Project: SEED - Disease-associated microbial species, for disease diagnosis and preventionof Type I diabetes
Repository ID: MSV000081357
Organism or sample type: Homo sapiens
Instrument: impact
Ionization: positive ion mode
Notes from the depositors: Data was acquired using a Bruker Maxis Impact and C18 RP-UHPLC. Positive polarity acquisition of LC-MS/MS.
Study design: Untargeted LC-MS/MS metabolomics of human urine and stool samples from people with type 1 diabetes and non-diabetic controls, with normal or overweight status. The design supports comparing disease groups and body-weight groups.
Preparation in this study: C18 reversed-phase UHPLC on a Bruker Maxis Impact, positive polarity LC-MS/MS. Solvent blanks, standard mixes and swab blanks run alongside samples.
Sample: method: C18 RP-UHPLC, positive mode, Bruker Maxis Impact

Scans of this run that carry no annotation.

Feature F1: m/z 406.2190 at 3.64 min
89.059 | 55
133.086 | 51
177.114 | 32
225.146 | 39
251.083 | 46
277.097 | 41
403.209 | 82
403.712 | 145
404.211 | 48
406.219 | 1000

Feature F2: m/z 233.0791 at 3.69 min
95.050 | 173
105.034 | 633
106.036 | 206
163.029 | 159
179.003 | 213
197.013 | 446
198.014 | 162
215.024 | 1000
216.029 | 231
233.079 | 975

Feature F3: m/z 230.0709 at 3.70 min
77.039 | 99
95.049 | 130
105.034 | 863
106.038 | 57
149.060 | 274
160.992 | 228
163.030 | 101
179.002 | 453
197.012 | 743
215.023 | 1000

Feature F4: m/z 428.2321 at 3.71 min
89.060 | 54
133.087 | 61
232.072 | 80
233.074 | 42
251.080 | 56
403.209 | 37
425.223 | 213
425.726 | 151
426.226 | 58
428.232 | 1000

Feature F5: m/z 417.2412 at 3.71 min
133.087 | 198
149.060 | 294
181.051 | 337
197.013 | 166
215.024 | 178
229.075 | 332
233.079 | 1000
247.086 | 543
267.055 | 157
285.065 | 155

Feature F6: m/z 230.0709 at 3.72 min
77.038 | 92
95.049 | 160
105.034 | 881
149.060 | 342
160.991 | 186
163.028 | 76
179.002 | 392
197.013 | 673
215.024 | 1000
216.028 | 72

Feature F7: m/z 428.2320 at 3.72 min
89.060 | 88
105.034 | 125
133.086 | 79
215.024 | 61
232.071 | 188
233.076 | 101
251.080 | 106
425.222 | 254
425.725 | 168
428.233 | 1000

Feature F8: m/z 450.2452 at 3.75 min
89.059 | 33
133.085 | 34
144.076 | 19
251.080 | 27
277.094 | 25
425.225 | 26
447.237 | 215
447.738 | 121
448.238 | 37
450.245 | 1000

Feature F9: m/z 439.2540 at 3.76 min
89.059 | 483
133.086 | 531
177.112 | 242
229.075 | 183
231.101 | 116
233.080 | 392
247.085 | 391
285.115 | 152
437.218 | 408
437.251 | 1000

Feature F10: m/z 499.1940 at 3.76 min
151.039 | 321
152.044 | 22
169.048 | 33
185.082 | 91
267.119 | 24
289.142 | 38
295.085 | 30
301.094 | 27
497.240 | 24
499.195 | 1000

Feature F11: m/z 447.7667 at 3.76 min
89.059 | 603
133.086 | 1000
144.076 | 409
177.112 | 745
218.100 | 380
233.073 | 409
247.087 | 374
251.079 | 608
277.093 | 469
425.223 | 559

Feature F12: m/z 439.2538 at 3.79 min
133.086 | 76
229.076 | 87
231.101 | 68
233.078 | 84
247.085 | 134
267.171 | 110
285.122 | 125
301.097 | 174
436.239 | 86
437.250 | 1000

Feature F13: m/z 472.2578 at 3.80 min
89.059 | 42
133.085 | 42
144.077 | 19
177.113 | 27
251.081 | 15
447.237 | 18
469.250 | 154
469.752 | 91
470.253 | 35
472.258 | 1000

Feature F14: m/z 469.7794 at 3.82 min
89.059 | 283
133.086 | 594
144.078 | 197
177.113 | 288
251.080 | 144
275.081 | 230
447.231 | 186
467.261 | 1000
468.224 | 197
468.267 | 392

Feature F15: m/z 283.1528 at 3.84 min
95.086 | 65
99.044 | 85
145.104 | 86
163.112 | 79
205.124 | 77
209.068 | 93
215.020 | 75
257.069 | 67
265.138 | 116
281.172 | 1000

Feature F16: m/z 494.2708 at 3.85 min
89.059 | 22
133.086 | 31
144.078 | 21
177.113 | 20
277.095 | 8
469.250 | 10
491.263 | 101
491.768 | 65
492.267 | 31
494.271 | 1000

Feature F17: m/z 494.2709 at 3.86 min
89.060 | 27
133.086 | 44
177.111 | 16
218.100 | 15
233.079 | 15
277.096 | 20
491.262 | 126
491.764 | 65
492.268 | 42
494.272 | 1000

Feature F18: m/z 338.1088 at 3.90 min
197.012 | 124
198.998 | 94
215.019 | 103
258.962 | 515
276.973 | 124
294.919 | 132
319.192 | 107
335.183 | 317
336.189 | 1000
338.108 | 286

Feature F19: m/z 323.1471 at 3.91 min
105.040 | 23
149.063 | 30
215.070 | 22
265.139 | 22
288.196 | 30
293.178 | 22
306.208 | 84
307.213 | 24
321.168 | 279
323.148 | 1000

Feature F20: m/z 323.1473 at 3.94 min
255.093 | 56
259.086 | 137
273.104 | 66
277.099 | 99
281.070 | 59
299.082 | 115
306.206 | 63
317.092 | 108
321.168 | 227
323.147 | 1000

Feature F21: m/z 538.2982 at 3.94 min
89.060 | 31
133.086 | 26
144.078 | 12
177.112 | 23
277.095 | 25
317.090 | 12
535.291 | 69
535.790 | 46
536.290 | 24
538.298 | 1000

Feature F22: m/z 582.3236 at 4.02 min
89.060 | 23
133.086 | 46
144.077 | 28
177.113 | 16
267.155 | 19
337.106 | 16
579.317 | 64
579.819 | 40
580.327 | 24
582.324 | 1000

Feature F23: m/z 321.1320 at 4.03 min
123.041 | 131
136.077 | 58
165.095 | 45
247.081 | 54
259.094 | 63
288.197 | 50
306.206 | 51
319.116 | 91
319.151 | 110
321.133 | 1000

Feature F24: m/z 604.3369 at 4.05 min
89.060 | 21
133.086 | 50
144.078 | 27
166.091 | 19
177.112 | 30
337.105 | 15
601.328 | 67
601.831 | 35
602.333 | 18
604.338 | 1000

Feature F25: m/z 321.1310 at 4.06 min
105.035 | 66
123.043 | 169
124.042 | 53
149.059 | 54
161.065 | 61
199.071 | 57
305.171 | 106
319.116 | 64
319.152 | 120
321.132 | 1000

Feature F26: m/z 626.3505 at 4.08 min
89.060 | 22
133.085 | 32
144.078 | 32
177.113 | 25
541.011 | 30
623.032 | 379
623.342 | 79
623.845 | 33
624.035 | 107
626.351 | 1000

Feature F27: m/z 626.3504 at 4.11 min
133.086 | 59
541.008 | 92
559.014 | 36
622.027 | 66
622.943 | 33
623.031 | 1000
623.345 | 44
624.031 | 318
624.335 | 36
626.352 | 432

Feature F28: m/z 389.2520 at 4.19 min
125.096 | 11
163.074 | 10
227.127 | 17
247.086 | 21
291.114 | 11
333.168 | 19
373.193 | 12
387.175 | 12
387.264 | 23
389.252 | 1000

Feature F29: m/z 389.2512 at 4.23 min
181.051 | 36
235.094 | 28
247.084 | 30
265.100 | 33
289.103 | 30
333.172 | 49
387.195 | 45
387.236 | 128
387.268 | 54
389.251 | 1000

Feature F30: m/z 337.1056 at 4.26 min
335.184 | 1000
337.105 | 100

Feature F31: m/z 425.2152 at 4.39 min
123.043 | 46
209.079 | 51
231.054 | 44
237.159 | 110
351.216 | 109
422.222 | 58
422.260 | 84
423.235 | 291
423.271 | 121
425.216 | 1000

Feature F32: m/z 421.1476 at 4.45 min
219.059 | 8
229.069 | 11
269.176 | 12
299.111 | 8
333.094 | 9
335.182 | 10
369.196 | 8
401.229 | 9
419.241 | 145
421.147 | 1000

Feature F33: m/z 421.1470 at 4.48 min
105.034 | 9
195.137 | 9
229.073 | 9
229.144 | 9
269.176 | 15
305.098 | 10
333.094 | 12
335.182 | 10
419.240 | 137
421.147 | 1000

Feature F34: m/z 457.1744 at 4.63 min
231.053 | 534
245.069 | 704
249.064 | 717
263.079 | 704
287.080 | 518
301.096 | 591
305.090 | 267
454.212 | 906
455.213 | 356
457.174 | 1000

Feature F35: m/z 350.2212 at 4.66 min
109.100 | 136
149.132 | 169
229.074 | 320
231.090 | 142
247.085 | 667
251.095 | 184
259.122 | 305
269.105 | 865
287.117 | 1000
333.174 | 346

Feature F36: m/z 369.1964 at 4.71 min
217.076 | 211
229.075 | 499
247.086 | 1000
259.122 | 202
269.107 | 351
287.117 | 417
333.172 | 200
351.184 | 829
367.208 | 541
369.196 | 932

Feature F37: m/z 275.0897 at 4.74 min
158.926 | 75
176.936 | 68
198.928 | 73
216.940 | 164
234.951 | 1000
235.950 | 86
245.071 | 136
250.940 | 97
252.964 | 320
275.090 | 94

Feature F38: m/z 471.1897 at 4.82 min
227.059 | 247
227.128 | 77
245.070 | 769
263.080 | 816
264.083 | 99
283.085 | 126
301.096 | 709
302.098 | 119
319.106 | 316
471.190 | 1000

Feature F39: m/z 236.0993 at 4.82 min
131.002 | 115
149.011 | 140
153.022 | 168
171.033 | 379
183.034 | 114
189.044 | 658
201.043 | 218
207.055 | 160
209.049 | 337
227.059 | 1000

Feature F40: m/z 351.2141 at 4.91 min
95.085 | 21
217.076 | 34
229.073 | 25
231.116 | 21
247.085 | 28
263.081 | 23
273.101 | 22
285.101 | 55
349.198 | 288
351.214 | 1000

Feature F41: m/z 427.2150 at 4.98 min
229.074 | 230
247.085 | 452
267.089 | 230
285.100 | 1000
286.103 | 123
303.110 | 134
369.197 | 124
385.188 | 134
387.205 | 248
425.251 | 120

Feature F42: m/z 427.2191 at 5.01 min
149.060 | 229
229.075 | 492
247.084 | 1000
263.078 | 161
285.099 | 341
367.180 | 134
369.193 | 323
385.189 | 221
387.203 | 509
425.252 | 311

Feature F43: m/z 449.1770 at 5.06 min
133.064 | 114
149.058 | 25
229.069 | 75
276.195 | 51
333.093 | 230
334.095 | 32
351.214 | 26
447.233 | 127
447.271 | 116
449.177 | 1000

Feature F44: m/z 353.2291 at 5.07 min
111.080 | 44
125.097 | 43
153.089 | 40
183.099 | 34
199.064 | 36
215.022 | 54
263.082 | 34
335.193 | 77
351.214 | 1000
353.228 | 504

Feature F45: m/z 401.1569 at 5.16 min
97.101 | 36
109.101 | 40
163.076 | 68
227.127 | 71
245.067 | 59
247.085 | 49
335.190 | 59
353.200 | 56
399.228 | 64
401.156 | 1000

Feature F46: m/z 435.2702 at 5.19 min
227.126 | 10
317.172 | 13
319.187 | 16
335.184 | 31
336.183 | 10
399.236 | 10
417.259 | 14
432.263 | 17
433.255 | 181
435.270 | 1000

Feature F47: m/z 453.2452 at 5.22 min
209.115 | 164
233.079 | 175
245.072 | 172
263.078 | 133
301.096 | 181
335.181 | 107
450.252 | 221
451.178 | 134
451.266 | 1000
453.245 | 856

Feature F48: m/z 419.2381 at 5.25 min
125.095 | 13
245.067 | 13
247.084 | 20
361.233 | 16
371.209 | 15
389.220 | 58
417.187 | 23
417.227 | 111
417.260 | 144
419.239 | 1000

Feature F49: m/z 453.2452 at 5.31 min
97.099 | 61
247.084 | 68
290.212 | 73
335.178 | 81
351.213 | 117
355.204 | 60
433.255 | 93
450.282 | 86
451.264 | 789
453.245 | 1000

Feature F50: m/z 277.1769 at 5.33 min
81.070 | 154
93.066 | 68
95.083 | 89
105.069 | 69
131.086 | 57
149.095 | 57
216.943 | 94
234.951 | 503
252.961 | 117
277.175 | 1000

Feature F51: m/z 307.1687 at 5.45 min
121.100 | 112
131.000 | 108
189.041 | 170
201.042 | 115
209.051 | 143
227.058 | 416
245.068 | 1000
247.087 | 148
263.081 | 465
301.095 | 145

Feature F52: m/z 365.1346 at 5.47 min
95.083 | 73
107.084 | 113
135.115 | 109
243.097 | 95
263.081 | 73
273.098 | 73
341.193 | 82
353.200 | 218
363.215 | 271
365.136 | 1000

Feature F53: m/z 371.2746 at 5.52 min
105.034 | 38
125.095 | 28
149.060 | 36
227.057 | 30
247.086 | 33
335.187 | 39
353.198 | 72
369.207 | 25
369.261 | 87
371.275 | 1000

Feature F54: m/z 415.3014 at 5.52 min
217.078 | 21
245.069 | 40
263.078 | 42
335.187 | 121
353.197 | 211
354.200 | 51
371.209 | 143
372.214 | 25
413.287 | 76
415.301 | 1000

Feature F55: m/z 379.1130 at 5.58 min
149.060 | 29
191.063 | 25
219.097 | 22
263.118 | 21
337.161 | 22
337.209 | 21
353.203 | 20
377.192 | 55
377.224 | 107
379.113 | 1000

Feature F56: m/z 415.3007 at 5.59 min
317.175 | 26
335.188 | 133
353.199 | 195
354.202 | 32
371.208 | 139
372.210 | 26
373.213 | 22
413.240 | 25
413.286 | 160
415.300 | 1000

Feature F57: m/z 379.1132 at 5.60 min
95.084 | 21
105.032 | 25
107.085 | 26
109.064 | 25
149.059 | 28
149.096 | 23
337.219 | 25
377.201 | 34
377.230 | 129
379.113 | 1000

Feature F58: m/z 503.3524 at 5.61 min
125.098 | 6
245.068 | 6
345.200 | 9
399.152 | 30
417.160 | 16
418.161 | 6
435.172 | 10
501.282 | 45
501.332 | 115
503.353 | 1000

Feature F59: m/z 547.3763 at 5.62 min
125.096 | 18
189.110 | 10
191.104 | 10
217.142 | 9
227.125 | 8
245.141 | 11
337.103 | 34
387.236 | 13
545.354 | 112
547.378 | 1000

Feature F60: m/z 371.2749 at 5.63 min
95.085 | 24
121.100 | 27
149.058 | 56
245.065 | 30
283.156 | 27
301.169 | 42
353.194 | 31
369.200 | 39
369.260 | 190
371.275 | 1000

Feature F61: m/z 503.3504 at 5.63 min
149.060 | 8
399.150 | 31
417.154 | 23
435.169 | 21
500.181 | 15
501.190 | 10
501.238 | 31
501.283 | 60
501.335 | 126
503.352 | 1000

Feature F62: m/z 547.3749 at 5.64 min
123.040 | 10
125.097 | 8
193.119 | 9
307.148 | 8
337.103 | 29
431.276 | 10
489.313 | 10
544.334 | 10
545.355 | 148
547.376 | 1000

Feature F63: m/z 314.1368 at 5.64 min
81.070 | 83
93.069 | 87
95.085 | 113
105.033 | 580
133.100 | 79
149.059 | 1000
150.063 | 80
231.055 | 90
245.069 | 176
263.081 | 135

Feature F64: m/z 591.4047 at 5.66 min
125.096 | 13
189.109 | 12
227.126 | 24
233.079 | 16
337.101 | 23
351.212 | 14
379.119 | 12
589.338 | 43
589.390 | 136
591.404 | 1000

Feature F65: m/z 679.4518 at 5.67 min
227.125 | 29
337.103 | 80
365.133 | 114
366.137 | 31
371.209 | 21
385.189 | 26
493.243 | 24
677.389 | 41
677.440 | 100
679.454 | 1000

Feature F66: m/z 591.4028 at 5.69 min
171.101 | 21
189.111 | 17
227.127 | 50
245.135 | 20
337.102 | 27
369.224 | 18
387.238 | 22
589.317 | 27
589.386 | 119
591.404 | 1000

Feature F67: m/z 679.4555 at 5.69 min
321.164 | 26
337.102 | 71
338.106 | 26
365.098 | 69
365.134 | 91
366.139 | 36
383.178 | 20
385.191 | 19
677.438 | 125
679.455 | 1000

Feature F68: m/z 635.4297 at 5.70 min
189.113 | 33
227.127 | 59
245.138 | 27
321.165 | 24
337.104 | 30
369.227 | 19
387.239 | 22
633.351 | 52
633.414 | 131
635.430 | 1000

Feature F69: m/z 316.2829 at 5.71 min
81.071 | 99
93.070 | 48
95.085 | 91
105.033 | 434
105.069 | 69
109.100 | 59
121.101 | 107
149.059 | 1000
150.062 | 87
245.068 | 55

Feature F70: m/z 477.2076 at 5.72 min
149.022 | 177
163.075 | 280
257.101 | 154
355.166 | 233
361.123 | 213
415.179 | 164
475.205 | 279
475.263 | 359
475.303 | 272
477.207 | 1000

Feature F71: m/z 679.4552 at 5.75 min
267.154 | 43
337.103 | 76
363.174 | 31
365.134 | 138
366.138 | 32
437.191 | 368
438.195 | 245
439.195 | 65
677.439 | 199
679.455 | 1000

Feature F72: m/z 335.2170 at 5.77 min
149.058 | 207
150.059 | 105
158.926 | 86
232.925 | 92
245.066 | 109
250.937 | 121
301.090 | 121
333.163 | 95
333.204 | 382
335.217 | 1000

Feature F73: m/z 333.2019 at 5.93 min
93.069 | 74
105.032 | 291
149.059 | 1000
150.062 | 268
217.073 | 105
229.074 | 84
247.082 | 171
285.095 | 80
331.186 | 404
333.199 | 508

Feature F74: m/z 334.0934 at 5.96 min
105.032 | 401
106.036 | 30
149.058 | 1000
150.062 | 95
179.000 | 52
197.010 | 88
215.021 | 120

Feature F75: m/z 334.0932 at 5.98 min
105.032 | 391
149.058 | 1000
150.062 | 96
179.000 | 48
197.011 | 83
215.021 | 111

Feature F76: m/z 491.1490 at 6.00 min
105.032 | 399
149.058 | 627
215.020 | 89
285.062 | 80
334.093 | 1000
335.096 | 103
371.077 | 137
389.087 | 94
475.102 | 334
476.105 | 97

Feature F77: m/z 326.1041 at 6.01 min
77.038 | 31
95.047 | 41
105.032 | 821
106.036 | 52
149.058 | 1000
150.061 | 78
181.033 | 65
199.043 | 149
225.059 | 92
303.067 | 48

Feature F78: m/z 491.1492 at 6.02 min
105.032 | 393
149.058 | 621
215.021 | 89
285.062 | 80
334.094 | 1000
335.096 | 102
371.077 | 139
389.087 | 95
475.102 | 324
476.106 | 92

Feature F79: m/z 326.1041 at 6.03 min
77.037 | 36
95.047 | 41
105.033 | 824
106.036 | 71
149.059 | 1000
150.062 | 75
181.032 | 53
199.043 | 146
225.059 | 106
303.071 | 48

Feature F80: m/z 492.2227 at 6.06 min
105.032 | 475
149.058 | 728
215.021 | 137
285.062 | 124
334.094 | 1000
335.096 | 103
371.077 | 143
389.087 | 101
475.102 | 317
476.105 | 86

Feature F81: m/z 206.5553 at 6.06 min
77.037 | 216
95.048 | 194
105.034 | 1000
106.037 | 66
117.000 | 54
160.990 | 257
179.000 | 537
184.003 | 49
197.010 | 959
198.015 | 57

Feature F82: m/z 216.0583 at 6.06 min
77.038 | 111
95.048 | 164
105.033 | 943
106.035 | 63
117.000 | 41
160.989 | 247
179.000 | 592
197.011 | 1000
198.013 | 35

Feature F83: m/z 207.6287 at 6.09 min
77.038 | 222
84.960 | 157
105.032 | 948
128.986 | 168
160.988 | 257
171.032 | 210
173.046 | 255
179.000 | 540
197.010 | 1000
198.013 | 165

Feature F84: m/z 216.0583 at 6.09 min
77.038 | 103
95.048 | 177
105.033 | 1000
106.036 | 56
117.000 | 70
160.990 | 209
178.109 | 55
179.000 | 505
187.116 | 62
197.011 | 980

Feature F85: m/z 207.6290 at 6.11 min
77.037 | 126
84.959 | 164
95.049 | 129
105.034 | 1000
106.036 | 122
160.991 | 158
174.987 | 123
175.025 | 136
179.000 | 476
197.010 | 777

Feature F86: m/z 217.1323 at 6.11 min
77.036 | 83
95.049 | 153
105.033 | 773
160.988 | 114
179.001 | 533
189.041 | 65
197.010 | 800
198.014 | 85
199.062 | 68
215.020 | 1000

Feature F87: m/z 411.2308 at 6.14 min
105.032 | 52
229.072 | 58
233.077 | 101
243.091 | 46
247.082 | 161
261.099 | 83
353.197 | 56
371.208 | 89
409.250 | 47
411.232 | 1000

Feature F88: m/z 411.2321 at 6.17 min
229.074 | 119
233.074 | 161
243.088 | 136
247.083 | 324
261.098 | 267
355.215 | 274
371.202 | 148
373.224 | 595
391.229 | 120
411.233 | 1000

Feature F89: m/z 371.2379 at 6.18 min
105.032 | 167
125.095 | 104
149.058 | 1000
215.022 | 131
229.071 | 105
245.065 | 96
247.083 | 152
263.074 | 119
355.211 | 322
369.257 | 241

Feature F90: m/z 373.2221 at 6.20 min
105.032 | 198
125.095 | 37
127.109 | 38
149.058 | 1000
150.062 | 36
279.228 | 52
337.201 | 32
355.212 | 101
371.273 | 126
373.221 | 133

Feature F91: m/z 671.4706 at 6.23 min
233.068 | 124
247.084 | 75
337.101 | 181
355.213 | 244
371.208 | 242
373.223 | 1000
374.227 | 219
391.233 | 364
669.457 | 107
671.468 | 162

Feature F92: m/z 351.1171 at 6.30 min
105.032 | 78
211.059 | 58
215.057 | 157
229.072 | 92
233.067 | 195
247.083 | 218
311.188 | 117
329.196 | 67
349.195 | 55
351.116 | 1000

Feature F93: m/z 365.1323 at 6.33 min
105.033 | 231
145.097 | 74
149.021 | 78
149.059 | 89
163.074 | 160
243.094 | 73
343.174 | 64
363.217 | 81
363.246 | 109
365.131 | 1000

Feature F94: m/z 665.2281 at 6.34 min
337.102 | 628
338.105 | 125
351.117 | 1000
352.120 | 205

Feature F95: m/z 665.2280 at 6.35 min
337.102 | 728
338.104 | 155
351.117 | 1000
352.120 | 205
663.418 | 33

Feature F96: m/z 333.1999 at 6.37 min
81.071 | 49
105.032 | 365
149.058 | 1000
150.063 | 188
151.066 | 34
215.020 | 39
331.185 | 102
333.199 | 150

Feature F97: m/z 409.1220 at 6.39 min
109.101 | 104
329.193 | 126
349.165 | 115
351.119 | 166
365.162 | 220
383.171 | 154
387.148 | 153
405.159 | 318
407.233 | 148
409.120 | 1000

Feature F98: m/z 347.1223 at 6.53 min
105.032 | 1000
106.035 | 235
149.059 | 104
163.074 | 398
164.076 | 197
165.079 | 140
179.000 | 115
197.012 | 181
215.019 | 240
291.097 | 124

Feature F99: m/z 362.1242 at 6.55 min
95.048 | 41
105.032 | 1000
106.035 | 86
163.074 | 621
164.077 | 60
178.999 | 64
197.011 | 107
215.020 | 153

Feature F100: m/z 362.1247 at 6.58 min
95.048 | 39
105.032 | 1000
106.035 | 60
160.989 | 37
163.074 | 625
164.077 | 69
179.000 | 79
197.011 | 112
215.020 | 175

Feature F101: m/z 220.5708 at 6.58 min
77.038 | 116
95.048 | 151
105.033 | 714
116.998 | 64
160.989 | 162
179.000 | 361
197.011 | 658
198.016 | 37
215.021 | 1000
216.025 | 63

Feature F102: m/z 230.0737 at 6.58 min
77.037 | 64
95.048 | 111
105.033 | 744
117.000 | 35
160.990 | 165
179.000 | 424
197.011 | 732
215.020 | 1000
216.025 | 48

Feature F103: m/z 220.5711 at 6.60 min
56.966 | 42
77.038 | 123
95.048 | 167
105.033 | 728
106.036 | 41
160.989 | 186
179.000 | 374
197.010 | 673
215.020 | 1000
216.025 | 65

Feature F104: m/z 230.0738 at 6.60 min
77.038 | 70
95.047 | 97
105.033 | 764
116.998 | 30
160.990 | 180
179.000 | 385
197.010 | 630
198.014 | 39
215.020 | 1000
216.026 | 41

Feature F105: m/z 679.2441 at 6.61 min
337.102 | 1000
338.105 | 195
365.133 | 576
366.136 | 131
676.394 | 32

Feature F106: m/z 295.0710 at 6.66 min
95.048 | 117
105.033 | 1000
119.000 | 109
149.059 | 350
160.990 | 196
163.026 | 300
179.000 | 389
181.038 | 238
197.011 | 453
215.022 | 844

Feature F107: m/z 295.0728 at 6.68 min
93.069 | 80
105.033 | 411
149.060 | 136
151.111 | 114
160.989 | 136
163.027 | 84
179.001 | 346
197.012 | 623
215.022 | 1000
273.135 | 78

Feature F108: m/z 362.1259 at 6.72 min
105.033 | 1000
106.036 | 70
163.075 | 813
164.078 | 83
179.001 | 60
197.011 | 102
215.022 | 162

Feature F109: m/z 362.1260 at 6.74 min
105.033 | 1000
106.036 | 73
163.075 | 825
164.078 | 89
179.001 | 60
197.011 | 111
215.022 | 155

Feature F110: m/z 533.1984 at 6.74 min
105.033 | 916
163.074 | 1000
215.022 | 140
301.108 | 315
362.126 | 846
381.099 | 149
399.110 | 509
503.135 | 930
504.138 | 284
521.145 | 312

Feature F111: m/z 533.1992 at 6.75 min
105.033 | 885
163.075 | 1000
301.109 | 315
362.127 | 775
381.100 | 144
399.110 | 529
400.113 | 133
503.136 | 920
504.139 | 275
521.146 | 299

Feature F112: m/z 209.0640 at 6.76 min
77.039 | 179
95.049 | 132
105.034 | 1000
106.040 | 69
160.992 | 191
179.002 | 423
184.004 | 60
185.047 | 52
197.012 | 815
203.060 | 62

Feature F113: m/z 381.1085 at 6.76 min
105.031 | 523
105.071 | 154
163.076 | 168
199.144 | 143
215.020 | 298
337.206 | 1000
338.203 | 226
355.215 | 281

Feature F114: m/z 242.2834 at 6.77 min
95.049 | 82
105.033 | 750
106.036 | 80
116.999 | 66
160.990 | 216
179.001 | 367
197.012 | 678
198.015 | 79
215.022 | 1000
216.027 | 103

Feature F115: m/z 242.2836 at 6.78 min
95.049 | 107
105.033 | 751
106.037 | 100
160.991 | 156
179.001 | 407
197.012 | 709
198.015 | 78
215.023 | 1000
216.027 | 81
242.284 | 60

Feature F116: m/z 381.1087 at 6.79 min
105.035 | 197
149.059 | 89
179.002 | 90
215.019 | 95
319.195 | 256
321.225 | 93
337.204 | 1000
338.209 | 224
339.230 | 65
355.213 | 147

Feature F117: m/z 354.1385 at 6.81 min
105.033 | 1000
106.038 | 86
163.038 | 31
163.076 | 473
164.082 | 42
199.040 | 58
303.069 | 89
319.197 | 44
337.207 | 129
338.210 | 34

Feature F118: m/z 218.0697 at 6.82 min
95.049 | 82
105.033 | 813
117.002 | 73
150.983 | 63
160.989 | 116
179.001 | 319
197.012 | 568
199.062 | 76
215.023 | 1000
216.025 | 104
